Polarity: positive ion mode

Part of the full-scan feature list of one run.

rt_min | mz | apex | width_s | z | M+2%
0.41 | 141.962 | 2.1e2 | 9 | - | -
0.47 | 158.965 | 1.4e2 | 23 | - | -
0.69 | 224.992 | 2.4e2 | 3 | - | -
0.69 | 225.989 | 2.3e2 | 3 | - | -
0.70 | 254.944 | 3.9e2 | 3 | - | -
0.70 | 200.977 | 2.4e2 | 3 | - | -
0.70 | 114.991 | 1.4e2 | 4 | - | -
0.70 | 414.892 | 8.7e1 | 3 | - | -
0.71 | 140.963 | 4.1e2 | 4 | - | -
0.71 | 111.013 | 3.4e2 | 4 | - | -
0.71 | 112.009 | 3.1e2 | 4 | - | -
0.71 | 151.038 | 3.0e2 | 5 | - | -
0.71 | 128.023 | 2.0e2 | 4 | - | -
0.71 | 268.949 | 1.0e2 | 4 | - | -
0.72 | 110.003 | 9.9e2 | 3 | - | -
0.72 | 223.991 | 5.8e2 | 4 | - | -
0.73 | 141.965 | 1.0e2 | 4 | - | -
0.77 | 1032.536 | 2.0e2 | 3 | - | -
0.78 | 122.926 | 1.1e3 | 4 | - | -
0.78 | 442.800 | 3.6e2 | 2 | - | -
0.78 | 274.876 | 3.1e2 | 3 | - | -
0.78 | 546.734 | 3.1e2 | 2 | - | -
0.78 | 712.668 | 3.0e2 | 3 | - | -
0.78 | 528.756 | 2.7e2 | 3 | - | -
0.78 | 864.613 | 1.7e2 | 4 | - | -
0.78 | 913.591 | 1.4e2 | 3 | - | -
0.78 | 1116.499 | 1.4e2 | 4 | - | -
0.78 | 358.835 | 1.1e2 | 3 | - | -
0.79 | 290.845 | 3.6e3 | 3 | - | -
0.79 | 542.734 | 2.2e3 | 4 | - | -
0.79 | 458.772 | 1.5e3 | 3 | - | -
0.79 | 544.734 | 1.2e3 | 4 | - | -
0.79 | 626.701 | 5.8e2 | 3 | - | -
0.79 | 794.632 | 3.3e2 | 3 | - | -
0.79 | 964.544 | 3.2e2 | 3 | - | -
0.79 | 962.546 | 3.1e2 | 2 | - | -
0.79 | 1048.508 | 2.4e2 | 3 | - | -
0.79 | 1132.469 | 2.1e2 | 3 | - | -
0.79 | 543.745 | 1.9e2 | 2 | - | -
0.79 | 798.618 | 1.3e2 | 3 | - | -
